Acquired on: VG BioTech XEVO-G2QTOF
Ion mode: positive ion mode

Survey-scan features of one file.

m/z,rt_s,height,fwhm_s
111.522,442,4.9e2,1
139.987,442,3.0e2,2
182.985,443,5.5e2,7
169.975,443,3.0e2,0
137.988,443,3.0e2,1
159.962,443,2.9e2,2
249.207,443,3.6e2,1
157.998,443,2.8e2,1
154.994,443,2.8e2,2
130.009,444,2.7e2,1
199.988,444,4.1e2,3
169.974,445,4.1e2,1
199.991,445,3.9e2,1
113.019,445,3.8e2,1
113.963,445,3.4e2,1
171.996,445,2.7e2,1
110.520,445,3.2e2,1
169.982,445,3.2e2,1
159.961,446,2.8e2,1
171.993,446,3.1e2,1
154.989,446,3.5e2,1
184.986,446,5.6e2,9
130.007,446,2.7e2,1
171.991,447,2.7e2,2
182.987,447,4.9e2,1
128.951,447,3.7e2,1
171.149,447,3.2e2,1
110.519,448,2.8e2,1
111.522,448,2.8e2,1
156.969,448,2.6e2,1
182.985,449,5.2e2,3
199.989,449,4.6e2,2
156.965,449,3.1e2,1
288.289,449,6.2e2,4
158.004,450,4.2e2,2
110.520,450,3.3e2,1
169.976,450,4.3e2,1
159.962,450,2.8e2,1
141.959,450,6.2e2,2
110.522,450,3.2e2,1
156.967,450,2.7e2,3
171.996,451,3.7e2,1
184.985,451,4.3e2,1
182.989,451,3.3e2,1
171.993,451,4.5e2,3
113.962,451,2.7e2,2
199.988,451,4.5e2,3
111.522,452,4.5e2,1
130.969,452,4.6e2,1
112.520,452,3.0e2,1
159.966,452,3.7e2,3
158.003,452,3.4e2,2
110.521,452,3.5e2,1
139.987,453,3.4e2,1
113.018,453,3.3e2,1
137.988,453,3.3e2,3
128.953,454,3.9e2,2
112.519,454,2.8e2,2
184.985,454,4.7e2,2
171.148,454,2.7e2,2
130.965,455,4.3e2,2
182.988,455,6.1e2,1
214.255,455,2.7e2,1
137.988,455,3.7e2,1
157.999,455,3.4e2,1
154.989,455,4.8e2,4
199.988,455,3.4e2,2
139.989,455,2.8e2,2
109.022,455,3.5e2,0
141.955,456,2.8e2,1
171.992,456,3.2e2,2
141.961,456,4.8e2,1
113.015,456,3.0e2,1
110.520,456,3.9e2,2
139.986,457,2.8e2,1
158.005,457,3.0e2,1
159.965,457,2.8e2,1
169.978,457,3.6e2,1
112.519,457,3.2e2,2
184.985,457,6.2e2,1
130.970,458,5.7e2,1
137.986,458,3.3e2,1
159.962,458,2.7e2,2
199.986,459,3.9e2,3
158.003,459,4.2e2,5
110.521,459,4.2e2,1
141.958,459,5.5e2,7
156.965,459,2.7e2,1
128.950,459,4.1e2,1
141.960,460,4.4e2,1
113.963,460,3.3e2,1
171.150,460,3.2e2,1
159.964,460,3.1e2,1
154.988,460,2.8e2,1
111.523,460,2.8e2,1
137.988,461,4.2e2,2
128.946,461,2.7e2,1
111.520,461,4.3e2,2
182.985,461,6.3e2,4
199.986,461,3.9e2,1
171.992,461,3.9e2,1
184.991,462,4.8e2,1
182.963,462,2.8e2,1
139.984,462,3.1e2,1
154.988,463,3.1e2,2
184.983,463,3.1e2,1
139.988,463,3.2e2,2
199.988,463,3.8e2,4
110.522,464,3.1e2,2
171.994,464,3.0e2,1
154.991,464,4.4e2,3
112.519,464,2.8e2,1
158.003,464,3.2e2,1
112.517,465,2.8e2,1
223.985,465,3.0e2,2
169.977,465,3.1e2,0
141.960,465,5.7e2,1
156.967,466,3.3e2,1
128.954,466,3.2e2,1
141.959,466,4.8e2,2
199.991,466,4.5e2,2
171.993,466,2.7e2,1
113.964,466,3.5e2,2
128.951,466,3.9e2,5
137.987,467,3.1e2,0
241.884,467,3.0e2,1
113.016,467,3.1e2,5
111.522,467,4.8e2,1
139.986,467,2.7e2,4
182.986,467,5.7e2,1
111.518,467,3.6e2,1
182.989,468,4.0e2,1
169.977,468,3.5e2,6
159.966,468,2.8e2,3
156.965,468,4.0e2,1
112.518,468,3.5e2,1
141.957,468,3.9e2,2
100.509,468,2.6e2,0
158.004,468,3.9e2,3
182.985,469,6.1e2,2
184.985,469,5.2e2,2
199.990,469,4.9e2,2
184.985,470,4.8e2,1
169.980,470,3.9e2,1
182.986,471,5.8e2,4
113.017,471,2.7e2,1
158.000,471,3.4e2,1
113.962,471,2.9e2,1
184.987,471,6.2e2,1
171.992,471,3.1e2,1
154.988,472,3.1e2,2
113.966,472,2.8e2,1
113.016,472,3.6e2,3
139.986,473,3.8e2,1
184.984,473,5.5e2,2
171.146,473,2.7e2,1
110.521,474,3.5e2,1
171.149,474,3.4e2,0
111.523,474,4.1e2,0
158.003,474,3.3e2,4
154.991,475,5.2e2,3
171.991,475,2.8e2,1
128.951,475,3.8e2,1
156.965,475,2.7e2,1
169.980,475,3.0e2,2
141.960,476,5.2e2,2
113.964,476,2.8e2,2
111.521,476,5.2e2,3
158.005,477,3.2e2,1
171.994,477,2.7e2,2
139.989,477,3.8e2,1
128.949,477,2.8e2,1
159.961,477,2.8e2,1
171.149,477,3.1e2,2
130.009,478,3.0e2,2
113.963,478,3.4e2,1
141.958,478,4.6e2,4
137.986,478,3.2e2,1
139.987,478,3.3e2,2
159.966,478,2.9e2,1
128.953,479,4.4e2,1
130.968,479,5.1e2,1
130.008,479,2.9e2,0
171.993,479,2.8e2,2
186.982,479,4.4e2,1
182.962,479,3.1e2,1
223.993,479,3.0e2,1
199.988,479,5.3e2,2
128.951,480,3.6e2,3
156.967,480,3.0e2,2
169.978,480,3.1e2,1
141.960,480,4.4e2,1
141.956,481,3.2e2,0
186.985,481,3.1e2,1
154.992,481,3.9e2,1
171.995,481,3.1e2,1
110.523,481,3.6e2,1
154.989,481,4.1e2,2
171.151,481,3.1e2,1
112.518,482,2.8e2,1
184.986,482,5.6e2,8
171.992,482,2.8e2,2
199.989,482,5.2e2,1
158.002,483,3.2e2,4
112.518,483,3.7e2,1
113.016,483,3.5e2,1
110.521,483,3.1e2,5
137.987,483,2.9e2,2
141.959,483,5.3e2,1
184.983,484,4.5e2,2
171.994,484,3.5e2,3
182.986,484,5.2e2,1
169.978,485,3.1e2,2
182.985,486,6.3e2,3
130.965,486,4.8e2,1
171.991,486,3.1e2,1
113.017,486,4.1e2,1
154.990,486,4.0e2,3
112.517,486,2.8e2,1
184.986,486,6.4e2,3
130.007,486,3.4e2,1
111.524,487,3.2e2,1
113.014,487,3.4e2,2
159.961,487,2.8e2,1
130.009,488,2.9e2,1
156.966,488,3.5e2,1
139.988,488,4.1e2,4
137.989,488,3.1e2,2
110.520,489,3.6e2,1
184.984,489,6.4e2,1
141.959,489,5.1e2,5
130.964,489,4.3e2,1
171.149,490,3.7e2,3
156.966,490,3.0e2,2
182.985,491,5.2e2,4
112.519,491,3.1e2,3
128.950,492,3.7e2,5
113.963,492,3.5e2,2
279.097,492,2.7e2,1
169.978,492,3.7e2,2
113.016,493,3.9e2,1
199.990,493,4.0e2,1
199.985,493,2.9e2,1
110.521,493,3.3e2,1
158.001,493,3.0e2,2
113.964,493,2.8e2,1
184.986,494,6.2e2,8
110.522,494,3.9e2,1
113.963,496,3.4e2,4
113.017,496,3.4e2,1
186.983,496,3.9e2,2
156.967,496,4.0e2,1
128.951,497,4.3e2,5
199.988,498,4.7e2,1
112.519,498,3.7e2,1
141.959,499,5.7e2,3
113.014,499,2.9e2,1
154.987,499,3.2e2,1
171.990,499,3.2e2,2
199.990,499,2.8e2,1
139.987,500,3.6e2,1
111.521,500,6.2e2,1
158.004,500,3.7e2,1
113.963,500,4.0e2,3
113.016,500,2.9e2,4
128.952,500,2.8e2,1
182.984,501,5.0e2,2
137.988,501,2.7e2,2
139.991,501,3.4e2,2
156.967,501,2.8e2,1
186.979,502,3.7e2,0
110.521,502,3.1e2,1
112.519,502,3.0e2,1
154.988,502,3.6e2,2
111.521,502,4.9e2,2
182.986,503,5.4e2,5
184.988,503,5.9e2,2
112.516,504,4.3e2,1
128.951,504,3.0e2,4
182.964,504,3.6e2,1
169.980,504,2.8e2,2
182.983,504,4.2e2,2
154.989,505,4.1e2,2
199.985,505,3.5e2,2
171.993,506,4.0e2,1
158.004,506,4.4e2,1
110.520,506,3.1e2,1
199.989,506,3.9e2,1
154.992,506,4.1e2,1
184.992,506,2.9e2,1
187.128,506,2.7e2,1
184.983,506,5.1e2,1
111.117,506,2.8e2,2
182.983,507,5.0e2,1
186.981,507,4.3e2,2
169.979,507,3.0e2,1
223.188,507,3.2e2,2
128.954,507,2.6e2,0
140.995,508,2.6e2,2
143.962,508,3.4e2,1
128.951,508,4.7e2,1
111.115,508,3.1e2,3
184.007,508,2.8e2,1
186.983,509,2.8e2,2
130.966,509,4.9e2,2
111.118,509,3.2e2,2
113.017,509,3.2e2,2
184.005,509,2.7e2,2
199.986,509,2.8e2,1
182.962,510,3.1e2,2
139.988,510,4.1e2,4
141.956,510,3.2e2,1
154.991,510,4.1e2,6
111.523,510,5.9e2,1
130.967,510,5.3e2,2
112.519,510,3.5e2,2
113.963,510,3.1e2,2
199.986,510,3.5e2,3
158.004,511,3.4e2,1
171.993,511,3.8e2,0
110.521,512,5.1e2,0
130.966,512,4.8e2,7
110.521,513,3.7e2,1
186.983,513,3.2e2,1
113.016,513,2.8e2,2
141.959,513,3.9e2,3
109.022,513,2.9e2,0
139.987,513,4.1e2,4
158.003,514,3.3e2,1
158.000,515,2.9e2,1
137.990,515,2.8e2,2
110.521,515,4.2e2,1
199.989,516,4.1e2,1
186.985,516,2.8e2,1
139.990,516,4.2e2,2
154.992,516,3.4e2,1
158.004,517,3.4e2,1
171.149,517,2.8e2,2
141.959,517,4.7e2,3
186.980,517,3.3e2,1
154.989,518,3.4e2,1
158.002,518,3.3e2,1
110.518,518,3.4e2,1
111.521,518,5.4e2,3
171.995,519,3.0e2,0
139.987,519,3.8e2,4
159.961,519,3.0e2,1
154.991,519,5.1e2,1
113.963,519,3.2e2,1
169.978,519,3.0e2,4
199.990,519,3.1e2,2
182.962,519,2.8e2,1
110.521,519,4.2e2,1
186.984,519,4.8e2,0
199.986,520,3.0e2,1
195.101,520,3.7e2,1
111.117,520,4.3e2,1
110.522,520,2.9e2,1
130.964,521,2.7e2,1
171.995,521,3.0e2,1
139.990,521,2.9e2,1
111.119,521,4.8e2,0
186.982,521,3.0e2,2
199.167,522,4.7e2,2
111.115,522,6.1e2,1
110.522,522,3.1e2,2
199.172,522,3.6e2,2
131.533,522,3.0e2,1
112.518,523,3.6e2,1
139.988,523,5.4e2,0
182.962,523,3.2e2,2
111.120,523,2.9e2,1
219.178,523,4.2e2,1
113.963,523,2.8e2,1
195.102,524,2.8e2,3
171.994,524,2.9e2,1
112.520,524,3.1e2,1
199.988,524,3.4e2,1
113.017,524,4.2e2,1
223.991,525,2.8e2,1
158.003,525,3.5e2,2
171.992,525,2.7e2,1
130.966,525,5.2e2,6
110.520,526,3.3e2,2
171.149,527,3.7e2,2
186.980,527,3.8e2,1
113.016,527,4.6e2,4
223.988,528,3.4e2,2
158.000,528,2.7e2,1
141.959,528,5.6e2,3
130.966,528,4.3e2,3
139.985,529,3.1e2,1
110.519,529,3.2e2,1
111.521,529,6.0e2,3
199.989,529,3.3e2,1
112.519,530,3.8e2,2
113.964,530,3.1e2,1
169.977,530,3.3e2,2
158.002,531,3.3e2,3
199.992,531,3.3e2,1
